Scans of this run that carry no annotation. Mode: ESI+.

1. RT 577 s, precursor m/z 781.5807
115.0723 19
117.0872 67
157.1195 33
175.1291 100
176.1297 13
186.1194 23
204.1493 20
215.1600 18
233.1697 95
270.7036 17
273.1862 23
291.2143 61
331.2173 12
349.2615 17
389.2458 24
407.3016 12
425.3060 18
447.2876 26
465.3426 13
500.3780 15
505.3316 30
523.3781 17
621.4169 18
674.5004 16
679.4589 14
737.5079 16
779.4542 31
781.5878 13

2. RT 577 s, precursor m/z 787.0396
117.0876 17
157.1192 9
175.1298 18
186.1202 26
215.1372 8
233.1731 13
244.1618 18
273.1864 16
291.2177 14
302.2041 16
331.2202 8
389.2510 21
447.2938 17
448.3015 6
503.3140 11
505.3343 20
506.3380 8
563.3768 23
564.3781 8
621.4220 13
622.4142 7
679.4567 11
680.4681 13
776.0443 7
784.0567 11
784.5603 20
785.0653 11
787.0396 100

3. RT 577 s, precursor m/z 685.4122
205.0021 6
221.0063 10
223.0232 9
224.0185 8
225.0389 9
249.0006 28
267.0172 24
268.0081 7
269.0141 14
283.0030 8
292.2336 8
295.0078 55
296.0088 16
296.3009 6
297.0200 100
298.0204 6
313.0190 19
314.0293 9
315.0310 73
316.0303 15
323.0711 10
331.0269 7
353.0870 7
369.0746 9
371.0919 6
411.3538 7
682.4354 9
683.4131 11

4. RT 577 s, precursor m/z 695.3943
107.0793 5
195.1354 4
209.0700 5
227.1272 11
269.0992 4
272.2641 4
318.2271 5
334.2182 5
360.2206 5
364.0670 5
384.2296 5
395.2127 5
399.2325 7
439.3440 4
493.2831 4
507.3540 5
565.2936 5
593.3326 6
594.3372 7
595.3298 6
601.5364 4
608.3766 4
639.3403 14
693.3785 10
693.4608 10
693.5311 6
693.5724 5
695.3955 100

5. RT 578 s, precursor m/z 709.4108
297.0140 1
315.0319 1
316.0351 1
333.0364 1
365.1335 2
366.1391 1
505.2713 1
521.2011 1
523.2183 1
577.2570 2
578.2719 1
579.2717 5
580.2786 2
595.2915 1
597.2921 1
607.3455 2
633.3270 1
635.3378 1
651.3305 6
652.3418 2
653.3514 8
654.3552 2
707.3970 39
709.4111 100

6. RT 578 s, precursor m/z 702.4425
179.0296 4
223.0210 11
225.0343 9
248.9987 8
251.0206 7
267.0102 16
269.0228 4
277.0059 3
279.0111 3
295.0051 35
296.0043 5
297.0218 88
298.0276 9
313.0166 26
314.0184 3
315.0327 100
316.0362 13
323.0709 6
333.0381 7
369.0806 10
370.0826 4
371.0931 23
372.0994 4
425.1383 7
427.1555 14
481.2009 3
483.2245 4
702.4526 4

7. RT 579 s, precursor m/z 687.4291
151.0354 5
179.0306 5
205.0100 5
207.0268 5
211.0196 7
223.0201 16
225.0330 27
227.1274 5
229.0331 8
239.0197 6
248.9978 23
251.0151 16
255.0096 8
261.1301 5
267.0097 8
269.0236 7
277.0773 4
283.0058 8
295.0081 15
296.0085 5
297.0218 100
298.0231 19
301.0235 12
315.0325 91
316.0402 11
353.0908 6
371.0946 14
685.4880 8

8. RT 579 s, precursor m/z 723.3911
149.1315 1
195.1240 1
239.0066 1
241.0971 1
271.0919 1
283.2640 2
287.0333 1
315.0253 1
333.0410 2
337.1032 1
389.0950 1
499.2755 1
501.2213 1
519.2435 1
555.2034 1
575.2924 1
599.4246 2
611.2706 4
612.2756 1
667.3279 15
667.4088 1
668.3245 6
669.3550 1
720.3873 2
721.4138 4
721.4900 2
721.5231 1
723.3900 100

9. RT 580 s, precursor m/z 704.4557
179.0334 5
207.0218 4
221.0037 3
223.0217 7
225.0359 19
249.0002 9
251.0141 11
267.0108 11
269.0249 5
295.0069 26
297.0215 99
298.0257 12
299.0254 4
313.0158 20
315.0325 100
316.0368 9
323.0751 5
333.0390 8
353.0880 4
369.0779 7
371.0954 23
372.0978 4
379.1379 5
427.1577 10
483.2174 4
577.2648 4
651.3351 11
702.4587 3

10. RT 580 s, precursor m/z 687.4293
135.0417 4
167.1393 3
183.0303 6
207.0285 10
223.0225 10
225.0384 24
249.0023 9
250.0003 3
251.0139 11
252.0207 3
257.0290 4
267.0130 6
269.0266 11
283.0199 5
295.0051 13
297.0217 100
298.0278 13
313.0209 10
315.0320 87
316.0299 11
323.2117 3
333.0351 4
334.0528 5
337.1020 3
357.0790 3
371.0948 17
427.1598 4
685.4976 5

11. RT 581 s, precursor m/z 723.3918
177.1073 1
239.0869 2
283.2625 3
310.9986 1
315.0264 1
325.1535 1
333.0297 4
337.1048 2
351.0421 1
389.0954 2
398.2171 1
413.2646 1
424.2053 2
522.2690 1
555.1942 3
593.2547 2
593.3330 2
594.2677 1
611.2729 9
612.2722 3
621.3207 1
665.3447 2
667.3272 21
668.3342 8
669.3355 2
721.4036 5
721.5087 1
723.3912 100

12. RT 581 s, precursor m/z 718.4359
237.0063 10
239.0876 23
255.0127 9
265.0670 7
267.0818 31
283.0029 8
283.2595 12
293.0647 12
294.0657 7
295.1555 15
296.1551 8
310.9984 17
311.0725 25
323.1479 34
324.1543 7
333.0345 10
337.0829 10
339.0755 7
349.1271 12
367.1380 26
397.2192 12
398.2301 7
423.2026 100
424.2029 24
497.2724 28
498.2703 10
525.2687 23
715.4834 10

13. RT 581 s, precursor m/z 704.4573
223.0202 7
225.0371 13
249.0045 7
251.0126 13
267.0110 6
269.0244 5
279.0119 4
295.0060 26
296.0065 6
297.0215 77
298.0311 12
313.0155 18
314.0198 5
315.0324 100
316.0353 7
323.0741 14
333.0379 9
337.1033 9
369.0814 8
371.0951 21
372.0948 4
427.1584 15
428.1604 7
481.2025 5
483.2242 7
577.2623 4
595.2676 4
651.3405 10

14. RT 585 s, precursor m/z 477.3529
79.0422 6
81.0657 8
98.0999 8
105.0632 8
109.0597 7
109.0978 12
111.0760 6
119.0766 9
121.1031 9
121.1381 8
127.1064 7
128.0577 7
135.0741 6
135.1133 24
147.1110 16
149.1261 13
151.1343 7
161.0168 6
161.1317 9
169.0106 6
188.1726 6
201.1581 7
203.1379 6
228.1752 6
258.1158 8
421.3403 5
475.2518 7
477.3535 100

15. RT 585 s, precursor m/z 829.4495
171.1348 6
172.1034 6
259.2009 8
262.2545 6
271.2164 8
273.1769 7
280.2528 6
291.1908 7
309.2803 14
325.2694 6
331.1846 6
405.2503 6
413.2625 6
418.0525 6
481.1419 6
484.3875 7
489.3526 9
515.3672 7
544.2347 6
641.4628 6
701.4403 6
774.3817 8
825.6749 10
826.5955 8
827.4753 8
827.5200 7
827.6252 14
829.4483 100

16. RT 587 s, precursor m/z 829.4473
81.0665 7
117.1063 6
211.0809 7
215.1260 7
315.0965 8
323.1830 8
337.1070 7
373.0623 8
420.3340 8
423.2206 7
483.3821 22
484.3853 7
489.3471 7
490.3729 7
523.2763 7
618.3271 6
756.3984 9
773.3883 7
825.5199 7
825.6166 8
826.4974 7
826.5963 10
826.6413 9
827.0241 7
827.5528 11
827.6086 20
827.7225 7
829.4479 100

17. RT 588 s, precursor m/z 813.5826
117.0874 57
157.1175 59
175.1307 93
186.1207 40
197.1133 36
215.1593 37
233.1700 100
235.1796 22
244.1589 37
273.1843 26
291.2146 53
309.2275 32
328.7449 28
331.2301 23
389.2564 23
447.2989 52
483.3438 27
487.3300 26
505.3385 28
523.3826 25
564.3770 26
621.4165 45
679.4610 26
680.4648 23
737.4985 34
810.6134 26
811.5580 33
813.5908 49

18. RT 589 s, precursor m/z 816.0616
117.0858 17
157.1164 14
175.1280 35
186.1198 35
215.1380 17
233.1725 14
244.1642 15
249.2807 11
273.1821 21
291.2138 24
302.2051 10
302.7077 9
313.1948 12
331.2280 9
371.2454 13
389.2519 31
390.2524 12
447.2866 18
505.3340 28
563.3727 14
619.3967 9
621.4196 15
679.4566 12
737.5048 14
813.0808 18
813.5778 35
814.0862 20
816.0579 100

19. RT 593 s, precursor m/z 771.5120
175.1290 26
258.1645 20
321.0670 9
343.2486 9
367.0633 21
407.3578 10
417.2379 10
423.1249 27
435.1887 10
445.2966 10
451.1907 15
474.3156 9
479.1954 12
497.1979 11
525.2673 14
535.2479 15
535.2756 17
535.4089 9
536.2769 9
553.2593 9
553.3433 9
581.3286 10
609.3209 32
683.3915 20
684.4101 11
769.0374 25
769.6155 100
771.5151 46

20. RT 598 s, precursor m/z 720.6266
99.1081 11
115.0754 13
117.0874 22
157.1187 9
173.1111 10
175.1305 63
186.1232 9
215.1550 9
233.1656 17
244.1567 9
283.2615 100
284.2697 16
291.2109 17
309.2272 8
337.0935 10
354.9338 11
367.2614 16
389.2482 18
400.2622 10
407.2971 11
410.2733 9
465.3447 11
466.3524 9
505.3409 14
564.3900 10
717.5174 19
718.5820 10
720.6286 63

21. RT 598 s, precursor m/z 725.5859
157.1178 7
175.1311 16
193.1512 8
233.1764 12
255.1535 7
273.1762 8
300.2957 8
325.2054 10
345.2051 7
360.2620 7
369.2390 7
376.2695 10
377.3214 9
387.2218 8
389.2635 13
398.3820 9
447.2976 11
505.3245 11
551.4037 8
563.3712 7
592.4110 8
679.4597 11
706.5274 9
722.5446 11
722.6295 14
723.4858 28
723.5369 18
725.5934 100

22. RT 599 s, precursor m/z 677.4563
133.0890 5
158.1193 6
177.1626 5
217.0741 5
219.2106 7
227.1939 9
233.0694 5
233.1119 6
257.1154 6
267.1561 6
276.2396 6
283.2556 21
284.2549 7
319.2571 6
337.1016 66
338.1022 6
365.1350 100
366.1347 13
366.1639 5
467.3602 6
483.3434 6
489.3489 11
489.4133 8
673.5063 7
674.4702 7
674.5374 12
675.5203 8
677.4578 52

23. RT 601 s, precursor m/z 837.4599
99.0756 5
115.0737 11
117.0206 6
117.0855 14
157.1173 6
161.0874 5
167.1358 5
175.1380 6
233.1758 7
309.2823 25
310.2792 5
312.2957 10
337.0993 6
471.3432 5
564.3972 5
781.4058 7
782.3883 6
833.5884 9
834.4817 5
834.5771 5
834.6261 10
834.7023 9
835.4204 6
835.4725 14
835.5024 14
835.5868 9
835.6902 9
837.4586 100

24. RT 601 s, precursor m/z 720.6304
115.0709 24
117.0863 43
157.1188 23
159.1346 12
175.1317 30
215.1619 11
233.1681 35
255.1572 12
283.2611 100
284.2657 18
285.2729 13
291.2125 13
309.2329 13
349.2533 11
389.2584 11
398.2083 14
415.3481 11
415.8112 12
421.3356 12
443.3256 13
467.3028 27
483.3461 14
554.4131 11
679.4639 14
680.4578 15
717.5539 12
718.4730 14
720.6277 78

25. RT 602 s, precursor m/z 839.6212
117.0865 15
157.1165 13
175.1300 30
233.1739 30
242.1822 6
244.1646 7
273.1901 6
291.2123 8
293.1986 6
309.2289 7
309.2802 6
349.2553 11
358.2672 8
367.2745 9
389.2415 9
407.3046 7
418.2875 7
523.3505 6
616.4672 8
674.5011 11
675.5022 6
719.4903 6
795.5474 6
835.4867 6
836.4990 8
837.4576 100
837.6746 8
839.6263 29

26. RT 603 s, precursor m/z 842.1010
99.0755 33
117.0859 57
157.1190 36
175.1312 77
186.1220 63
233.1743 33
244.1636 48
270.7043 29
291.2166 29
302.2011 22
331.2270 21
349.2571 30
389.2582 20
407.2916 25
425.3069 23
447.2915 28
465.3380 26
563.3727 25
621.4175 23
679.4559 20
737.5082 34
738.5016 19
838.4597 100
839.4568 56
839.5568 29
839.6108 45
840.1122 33
842.1050 59

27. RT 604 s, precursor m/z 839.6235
115.0702 5
117.0870 9
157.1199 10
175.1290 25
186.1183 4
215.1413 4
233.1725 20
234.1765 6
244.1645 6
273.1804 6
291.2148 12
302.2054 6
349.2600 8
357.7688 5
407.2951 5
447.2908 6
447.3221 4
465.3401 4
505.3329 7
563.3755 4
616.4568 5
621.4166 4
674.5024 5
679.4670 6
795.5400 4
835.4734 7
836.4828 5
837.4567 100

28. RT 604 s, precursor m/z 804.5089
267.0099 10
269.0248 12
283.2616 69
313.0157 17
314.0206 17
325.0886 10
341.0125 100
342.0082 18
343.0264 9
359.0220 59
360.0306 10
361.0270 14
365.1319 25
381.1537 10
415.0820 20
416.0894 10
465.3752 9
471.1503 22
489.3794 18
527.2125 32
583.2751 12
606.5483 10
736.5271 12
800.5335 12
801.0378 37
801.5354 36
802.0305 16
802.5341 9

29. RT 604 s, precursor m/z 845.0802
115.0711 15
117.0873 24
157.0991 11
157.1180 21
175.1292 35
215.1411 14
233.1740 21
273.1870 10
291.2078 18
302.2044 14
360.2521 8
445.2689 12
447.2841 20
505.3320 26
563.3776 8
621.4152 27
679.4625 30
680.4659 11
737.4971 15
738.4980 10
795.5422 11
796.5410 9
841.5826 25
841.6510 9
842.1006 32
842.5959 59
843.1097 29
845.0809 100

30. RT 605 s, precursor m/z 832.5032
115.0721 13
175.1057 10
175.1342 10
277.2152 11
303.0128 13
309.2450 16
309.2766 36
321.0283 15
323.0027 23
335.1524 15
341.0160 13
359.0250 10
367.0237 20
379.1469 12
409.2220 10
435.2062 15
453.1306 16
481.2059 15
528.2037 11
537.2664 100
538.2625 49
555.2014 11
566.2635 11
639.3362 89
640.3332 46
641.3391 13
829.6457 11
830.6376 10

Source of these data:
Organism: Homo sapiens
Mass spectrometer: maXis
Study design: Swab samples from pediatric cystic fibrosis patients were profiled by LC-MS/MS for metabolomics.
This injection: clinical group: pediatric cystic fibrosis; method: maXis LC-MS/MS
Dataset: Pediatric CF samples
